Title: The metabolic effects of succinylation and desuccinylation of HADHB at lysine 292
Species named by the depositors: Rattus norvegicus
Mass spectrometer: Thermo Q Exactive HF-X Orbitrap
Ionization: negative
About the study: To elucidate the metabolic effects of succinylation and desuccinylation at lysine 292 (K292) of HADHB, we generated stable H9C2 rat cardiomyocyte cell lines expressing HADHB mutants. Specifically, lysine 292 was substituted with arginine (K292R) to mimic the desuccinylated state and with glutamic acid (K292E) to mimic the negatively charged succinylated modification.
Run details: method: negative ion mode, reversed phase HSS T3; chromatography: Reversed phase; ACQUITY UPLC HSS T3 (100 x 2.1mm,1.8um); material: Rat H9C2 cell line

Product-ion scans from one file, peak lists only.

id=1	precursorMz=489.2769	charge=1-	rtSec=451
61.9873:0.01
78.9579:0.10
79.9562:0.07
80.9641:0.12
96.9591:0.12
99.9250:0.01
116.9272:0.10
124.0062:0.02
211.0422:0.02
283.0525:0.02
283.1088:1.00
284.1137:0.07
381.1097:0.02
391.3246:0.02

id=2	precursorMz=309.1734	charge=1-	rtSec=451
79.9560:0.03
96.9589:0.62
122.9749:0.03
309.1736:1.00

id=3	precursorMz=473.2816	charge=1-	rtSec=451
78.9580:0.01
79.9562:0.04
80.9642:0.06
96.9592:0.01
100.9328:0.01
106.9798:0.01
115.9202:0.01
124.0064:0.01
205.1580:0.11
206.1609:0.01
267.1138:0.03
457.2470:0.04
458.2564:0.02
473.2862:1.00

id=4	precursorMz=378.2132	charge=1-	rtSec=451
78.9577:0.04
79.9560:0.22
80.9640:1.00
82.9601:0.02
95.9339:0.06
96.9588:0.24
106.9795:0.56
121.9912:0.02
124.0059:0.98
133.9904:0.08
254.2487:0.03
296.2057:0.05
344.2271:0.09
378.2173:0.74

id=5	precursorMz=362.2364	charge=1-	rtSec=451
78.9579:0.01
79.9560:0.22
80.9640:0.21
94.9798:0.01
96.9588:0.12
106.9796:0.08
124.0061:0.05
254.2494:0.01
296.2557:0.01
362.2388:1.00

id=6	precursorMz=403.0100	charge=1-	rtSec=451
59.0130:0.03
79.9561:0.19
80.9641:0.49
96.9589:0.16
99.9248:1.00
100.9252:0.02
100.9327:0.17
115.9196:0.43
116.9270:0.61
124.0062:0.03
127.9554:0.03
289.0544:0.08
290.0598:0.03
358.2464:0.02

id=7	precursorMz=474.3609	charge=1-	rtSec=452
78.9576:0.05
79.9559:0.16
80.9639:0.16
96.9587:0.06
106.9795:0.07
113.9253:0.02
115.9196:0.01
124.0060:0.06
205.1574:0.06
206.1612:0.04
267.1135:0.01
269.0930:0.01
458.2541:0.04
474.3603:1.00

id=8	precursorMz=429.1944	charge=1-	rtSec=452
59.0126:0.05
71.0125:0.14
80.9640:0.04
84.9375:0.07
99.9247:0.26
100.9328:0.85
101.9331:0.04
115.9196:0.56
116.9270:1.00
117.9269:0.05
126.9481:0.05
154.9428:0.28
172.9531:0.34
255.2318:0.08

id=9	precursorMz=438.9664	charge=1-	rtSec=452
59.0127:0.36
74.0234:0.07
78.9578:0.31
79.9560:0.15
80.9641:0.24
96.9590:0.14
99.9249:1.00
100.9328:0.09
115.9195:0.12
116.9275:0.13
218.9732:0.11
256.2380:0.14
375.1651:0.62
379.3185:0.25

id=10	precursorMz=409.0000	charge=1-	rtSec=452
78.9576:0.26
79.9559:0.14
80.9638:0.49
96.9587:0.27
110.9847:0.13
112.9355:0.18
147.0829:0.08
152.9827:0.21
152.9966:0.08
255.2315:0.70
363.1816:0.10
364.1856:1.00
365.1796:0.55
391.2341:0.13

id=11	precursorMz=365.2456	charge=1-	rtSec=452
56.9795:0.02
74.0242:0.03
78.9575:0.12
79.9559:0.14
80.9639:1.00
81.9521:0.05
82.9601:0.08
94.9798:0.12
96.9588:0.33
98.9550:0.08
112.9357:0.06
116.9270:0.03
255.2311:0.21
256.2332:0.03

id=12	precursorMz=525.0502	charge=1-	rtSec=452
78.9577:1.00
79.9561:0.01
80.9640:0.03
96.9591:0.01
99.9248:0.01
116.9270:0.06
149.0087:0.02
152.9945:0.03
223.0288:0.03
226.9964:0.15
227.9979:0.01
228.9731:0.01
297.0468:0.01
301.0163:0.03

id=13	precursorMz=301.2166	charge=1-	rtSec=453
78.9577:0.21
282.9960:0.01
284.9900:0.02
301.2182:1.00

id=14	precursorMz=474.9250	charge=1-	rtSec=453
59.0126:0.08
78.9576:0.43
79.9559:1.00
80.9639:0.94
96.9587:0.53
106.9795:0.46
115.9195:0.10
124.0060:0.32
205.1574:0.29
206.1612:0.24
269.0925:0.12
377.3013:0.07
393.3341:0.19
458.2561:0.16

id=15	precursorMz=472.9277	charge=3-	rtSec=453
115.9196:0.80
118.3169:0.67
205.1575:1.00
267.1131:0.97
457.2545:0.80

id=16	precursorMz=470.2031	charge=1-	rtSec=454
61.9871:0.21
78.9577:0.06
79.9561:0.08
80.9640:0.10
96.9589:0.29
98.9550:0.04
99.9247:0.07
100.9327:0.35
115.9196:1.00
116.9188:0.04
116.9270:0.04
132.9050:0.06
152.9944:0.03
241.2168:0.04

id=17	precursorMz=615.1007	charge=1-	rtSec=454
78.9577:1.00
79.9560:0.04
80.9641:0.03
91.0210:0.07
96.9589:0.04
96.9681:0.18
149.0089:0.04
165.0407:0.04
170.9871:0.07
223.0289:0.18
224.0305:0.02
226.9963:0.24
227.9953:0.02
301.0163:0.05

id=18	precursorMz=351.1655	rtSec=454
56.9794:0.02
79.9560:0.08
80.9640:1.00
82.9602:0.03
96.9589:0.39
98.9550:0.03
111.0551:0.02
112.9356:0.03
114.9332:0.02
147.0831:0.02
306.9041:0.06
307.1229:0.04
307.2732:0.07
335.1507:0.03

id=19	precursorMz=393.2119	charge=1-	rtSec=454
79.9559:0.03
80.9639:0.08
95.9329:0.03
96.9414:0.08
96.9588:0.10
112.9358:1.00
122.9749:0.01
152.9847:0.01
268.2615:0.01

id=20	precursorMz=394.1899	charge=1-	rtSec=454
79.9566:0.05
80.9638:0.15
95.9329:0.02
96.9414:0.32
96.9588:0.22
112.9358:1.00
113.9354:0.02
114.9319:0.06
122.9748:0.03
139.9843:0.03
152.9845:0.02
312.2326:0.02
314.2506:0.02
376.2162:0.02

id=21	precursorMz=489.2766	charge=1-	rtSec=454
78.9578:0.11
79.9562:0.07
80.9642:0.11
96.9590:0.12
99.9249:0.02
115.9199:0.02
116.9272:0.08
124.0064:0.02
160.8415:0.02
267.0807:0.01
283.0525:0.02
283.1088:1.00
284.1140:0.08
391.3247:0.02

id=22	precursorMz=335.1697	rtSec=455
63.9611:0.03
79.9560:0.27
80.9640:1.00
82.9602:0.02
95.9331:0.05
96.9589:0.60
111.9284:0.05
253.2200:0.02
255.2341:0.02
271.2092:0.01
291.1996:0.02

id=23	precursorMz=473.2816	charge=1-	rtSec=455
78.9580:0.01
79.9561:0.05
80.9641:0.06
96.9591:0.01
106.9797:0.01
124.0062:0.01
205.1580:0.11
206.1611:0.01
267.1133:0.03
457.2475:0.04
458.2564:0.02
473.2862:1.00

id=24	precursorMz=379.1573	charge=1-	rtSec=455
79.9561:0.13
80.9641:0.49
84.9375:0.07
96.9590:0.36
99.9248:0.69
100.9327:0.17
106.9797:0.30
112.9359:0.06
115.9197:0.26
116.9271:1.00
117.9271:0.05
124.0062:0.50
344.2234:0.04
379.1592:0.17

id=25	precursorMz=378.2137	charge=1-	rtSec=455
79.9560:0.28
80.9640:0.87
95.9331:0.05
96.9415:0.06
96.9589:0.44
99.9248:0.45
100.9327:0.10
106.9796:0.59
115.9196:0.16
116.9270:0.59
124.0061:1.00
133.9907:0.07
344.2289:0.11
378.2175:0.77

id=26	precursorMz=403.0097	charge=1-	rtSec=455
79.9559:0.43
80.9639:1.00
96.9588:0.22
99.9246:0.49
100.9328:0.08
115.9193:0.25
116.9269:0.28
124.0061:0.05
160.8410:0.09
253.2498:0.08
289.0548:0.10
324.2895:0.13
358.2387:0.26
359.2458:0.09

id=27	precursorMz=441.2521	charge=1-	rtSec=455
59.0129:0.10
78.9577:0.03
79.9562:0.13
80.9643:0.12
96.9591:0.77
99.9251:0.08
100.9317:0.08
115.9198:0.12
116.9277:0.06
122.9738:0.04
160.8414:0.13
162.8374:0.28
384.2281:0.11
441.2528:1.00

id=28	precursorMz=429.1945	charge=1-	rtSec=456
59.0127:0.05
61.9871:0.01
71.0125:0.02
79.9560:0.02
80.9640:0.05
99.9247:0.08
100.9328:0.57
101.9329:0.03
115.9196:1.00
116.9188:0.04
116.9269:0.20
154.9429:0.02
172.9531:0.07
255.2316:0.03

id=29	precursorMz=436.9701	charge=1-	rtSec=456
61.9871:0.05
74.0235:0.44
78.9577:1.00
79.9561:0.08
80.9640:0.18
96.9589:0.11
115.9196:0.06
140.0106:0.32
152.9946:0.17
196.0381:0.36
239.2378:0.28
240.2417:0.07
255.2320:0.42
325.1822:0.12

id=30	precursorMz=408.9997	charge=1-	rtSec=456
78.9576:0.44
79.9559:0.24
80.9639:1.00
96.9587:0.41
110.9835:0.25
112.9355:0.18
152.9960:0.21
255.2317:0.48
283.2622:0.15
297.1512:0.13
364.1854:0.40
365.1796:0.19
391.2337:0.30
391.3220:0.12
